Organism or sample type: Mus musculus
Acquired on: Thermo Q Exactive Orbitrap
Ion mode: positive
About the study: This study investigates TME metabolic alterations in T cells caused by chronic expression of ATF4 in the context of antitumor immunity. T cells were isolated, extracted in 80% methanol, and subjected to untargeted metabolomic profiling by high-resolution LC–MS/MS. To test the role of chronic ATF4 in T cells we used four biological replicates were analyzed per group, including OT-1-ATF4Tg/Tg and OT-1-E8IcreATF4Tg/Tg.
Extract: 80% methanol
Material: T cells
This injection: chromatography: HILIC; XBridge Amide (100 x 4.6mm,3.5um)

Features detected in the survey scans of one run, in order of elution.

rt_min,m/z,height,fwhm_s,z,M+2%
3.74,794.5656,3.3e5,8,1,-
3.74,81.5040,3.3e5,7,-,-
3.74,690.5413,2.7e5,8,-,-
3.74,187.1441,1.8e5,17,-,-
3.74,800.6490,1.2e5,7,-,-
3.74,255.1589,1.2e5,17,-,-
3.74,82.9515,8.4e4,7,-,-
3.76,78.5033,5.3e5,7,-,-
3.76,716.5215,5.3e5,8,1,-
3.76,674.5109,3.5e5,5,-,-
3.76,742.5350,3.0e5,8,-,-
3.76,702.5059,2.9e5,7,-,-
3.76,78.5020,2.7e5,10,-,-
3.76,796.5815,2.4e5,18,1,-
3.76,728.5569,2.1e5,8,-,-
3.76,700.5262,2.1e5,7,-,-
3.76,780.5867,1.7e5,12,-,-
3.76,81.6166,1.4e5,7,-,-
3.79,776.5799,4.6e5,7,-,-
3.79,676.4899,4.3e5,7,-,-
3.79,816.6445,3.9e5,12,1,-
3.79,692.5209,3.5e5,8,-,-
3.79,338.1417,3.0e5,8,-,-
3.79,730.5724,2.7e5,13,-,-
3.79,233.1172,2.1e5,13,-,-
3.79,650.4750,2.1e5,8,-,-
3.79,842.6599,1.3e5,13,-,-
3.79,356.3521,1.2e5,13,-,-
3.82,880.5891,5.6e5,10,1,-
3.82,332.3310,4.9e5,7,-,-
3.82,258.2791,4.4e5,5,-,-
3.82,330.3366,4.4e5,5,-,-
3.82,813.6818,4.3e5,5,-,-
3.82,565.4549,4.1e5,7,-,-
3.82,661.5117,4.0e5,7,1,-
3.82,604.5270,4.0e5,7,-,-
3.82,701.5569,4.0e5,8,-,-
3.82,836.5414,3.5e5,10,-,-
3.82,647.5323,3.1e5,5,-,-
3.82,298.3103,3.0e5,8,-,-
3.82,358.2696,3.0e5,7,-,-
3.82,840.5731,2.8e5,7,-,-
3.82,368.4248,2.8e5,5,-,-
3.82,555.3647,2.6e5,7,-,-
3.82,788.5428,2.1e5,20,1,-
3.82,812.5426,1.9e5,10,-,-
3.82,664.5288,1.9e5,12,-,-
3.82,618.5062,1.7e5,7,-,-
3.82,504.3490,1.6e5,7,-,-
3.82,558.3186,1.6e5,8,-,-
3.82,731.6055,1.0e5,21,-,-
3.82,318.1911,8.5e4,13,-,-
3.85,520.3329,5.6e5,7,-,-
3.85,508.3035,5.5e5,7,-,-
3.85,762.5285,5.4e5,7,-,-
3.85,300.2895,5.1e5,8,-,-
3.85,476.4073,5.1e5,7,-,-
3.85,409.1831,4.8e5,10,1,-
3.85,517.3304,4.7e5,7,-,-
3.85,497.2359,4.4e5,8,-,-
3.85,453.2094,4.3e5,10,-,-
3.85,299.1488,4.2e5,8,-,-
3.85,541.2625,3.9e5,7,-,-
3.85,360.3623,3.9e5,7,-,-
3.85,304.2997,3.7e5,7,-,-
3.85,554.2871,3.7e5,7,-,-
3.85,480.3087,2.9e5,5,-,-
3.85,585.2881,2.7e5,7,-,-
3.85,663.5274,2.7e5,7,-,-
3.85,466.4728,2.4e5,7,-,-
3.85,337.1046,2.1e5,10,-,-
3.85,301.2048,2.0e5,28,-,-
3.85,454.2927,1.9e5,5,-,-
3.85,230.1751,1.9e5,10,-,-
3.85,556.3034,1.9e5,7,-,-
3.85,484.1863,1.8e5,7,-,-
3.85,629.3134,1.5e5,7,-,-
3.85,450.1758,1.2e5,7,-,-
3.85,327.0395,7.9e4,18,-,-
3.87,812.6958,1.3e5,41,-,-
3.87,311.0654,9.5e4,13,-,-
3.90,239.1488,3.5e5,40,-,-
3.90,165.0509,3.5e5,43,-,-
3.90,206.0774,1.8e5,32,-,-
3.90,241.0494,1.1e5,37,-,-
3.90,132.1186,9.0e4,63,-,-
3.93,414.2151,4.2e5,12,-,-
3.93,305.1568,2.6e5,28,-,-
3.93,349.1830,1.6e5,27,-,-
3.93,393.2091,1.2e5,8,-,-
3.93,77.0709,5.0e4,30,-,-
4.01,132.0969,4.8e5,27,-,-
4.01,650.6437,1.3e5,28,1,-
4.01,118.0818,1.0e5,22,-,-
4.01,792.5540,8.3e4,22,-,-
4.01,796.5235,6.1e4,13,-,-
4.01,737.5776,4.7e4,10,-,-
4.01,787.6626,3.2e4,17,-,-
4.04,83.0576,6.4e4,23,-,-
4.04,302.2435,5.8e4,23,-,-
4.07,838.5571,1.0e5,23,-,-
4.07,257.1788,9.6e4,32,-,-
4.07,84.0574,7.8e4,169,-,-
4.07,150.0757,7.4e4,149,-,-
4.07,179.1178,6.4e4,40,-,-
4.07,883.6065,4.8e4,12,-,-
4.07,827.5737,4.6e4,22,-,-
4.07,149.0709,4.0e4,76,-,-
4.07,773.5256,3.7e4,12,-,-
4.09,133.1073,1.3e5,13,-,-
4.09,818.6365,5.5e4,12,-,-
4.09,274.1649,5.5e4,33,-,-
4.09,73.0841,5.1e4,47,-,-
4.09,279.0931,4.7e4,30,-,-
4.09,870.6911,4.6e4,28,-,-
4.12,195.1226,5.0e5,44,-,-
4.12,132.1087,3.1e5,10,-,-
4.12,212.1491,2.8e5,40,-,-
4.12,824.5553,1.1e5,23,1,-
4.12,147.1683,9.5e4,47,-,-
4.12,225.0718,8.7e4,33,-,-
4.12,802.6655,7.2e4,20,-,-
4.12,173.1646,6.7e4,54,-,-
4.12,200.0230,6.2e4,32,-,-
4.12,82.9552,6.0e4,15,-,-
4.12,794.5659,5.9e4,23,-,-
4.12,279.1025,5.7e4,30,-,-
4.12,771.6056,5.6e4,8,-,-
4.12,743.5397,5.3e4,13,-,-
4.12,323.1287,5.3e4,25,-,-
4.12,154.1226,5.2e4,20,-,-
4.12,227.1752,5.0e4,30,-,-
4.12,583.2549,5.0e4,13,-,-
4.12,722.5953,4.5e4,12,-,-
4.12,839.6313,4.4e4,10,-,-
4.12,801.6187,3.5e4,10,-,-
4.15,799.5424,1.4e5,22,-,-
4.15,797.5863,5.8e4,12,-,-
4.15,776.5559,5.8e4,7,-,-
4.15,132.1210,5.0e4,15,-,-
4.18,151.0963,1.5e5,52,-,-
4.18,113.0709,6.6e4,22,-,-
4.18,198.1488,5.3e4,27,-,-
4.18,132.0889,4.6e4,27,-,-
4.18,492.4019,3.2e4,18,-,-
4.20,168.1229,1.3e5,49,-,-
4.20,148.1159,8.8e4,152,-,-
4.20,182.0922,7.4e4,79,-,-
4.20,212.1392,4.6e4,20,-,-
4.20,61.0286,3.9e4,27,-,-
4.23,216.1592,1.3e5,18,-,-
4.23,826.5698,8.7e4,18,-,-
4.23,648.6276,7.6e4,22,-,-
4.23,622.6476,5.4e4,15,-,-
4.23,160.1161,5.2e4,20,-,-
4.23,274.2012,4.2e4,18,-,-
4.23,106.0457,4.1e4,133,-,-
4.23,872.7050,4.0e4,75,-,-
4.23,274.2122,4.0e4,24,-,-
4.23,183.1491,3.6e4,32,-,-
4.23,203.2229,3.6e4,24,-,-
4.23,166.0520,3.6e4,19,-,-
4.26,132.0971,4.8e5,44,-,-
4.26,196.1260,6.1e4,22,-,-
4.26,152.1067,6.1e4,37,-,-
4.26,166.0789,5.8e4,37,-,-
4.26,224.8920,4.0e4,13,-,-
4.26,360.2012,3.9e4,13,-,-
4.32,184.1079,6.6e4,86,-,-
4.32,170.1287,5.0e4,20,-,-
4.32,496.5447,4.2e4,32,-,-
4.32,127.1231,3.9e4,141,-,-
4.34,123.9408,1.1e5,27,-,-
4.34,166.0829,1.1e5,42,-,-
4.34,132.0911,7.1e4,38,-,-
4.34,125.0902,6.5e4,37,-,-
4.34,140.0816,3.5e4,76,-,-
4.37,261.1306,2.1e5,45,-,-
4.37,524.5761,1.8e5,66,-,-
4.37,132.0659,1.8e5,304,-,-
4.37,139.9145,1.7e5,27,-,-
4.37,206.1385,1.2e5,42,-,-
4.37,212.1644,3.1e4,15,-,-
4.37,180.1018,2.7e4,12,-,-
4.37,152.1181,2.7e4,46,-,-
4.40,233.0783,2.8e5,49,-,-
4.40,192.1593,2.5e5,73,1,-
4.40,129.0741,3.7e4,20,-,-
4.40,240.8660,3.5e4,15,-,-
4.40,138.0546,2.3e4,24,-,-
4.46,118.0819,9.8e4,27,-,-
4.46,132.0802,4.3e4,31,-,-
4.46,135.1012,2.6e4,20,-,-
4.46,140.0693,2.2e4,10,-,-
4.49,217.1044,2.1e5,45,-,-
4.49,102.0662,4.5e4,44,-,-
4.49,236.1390,2.4e4,37,-,-
4.49,139.0975,2.2e4,22,-,-
4.51,182.9817,2.0e5,53,-,-
4.51,173.0782,1.0e5,42,-,-
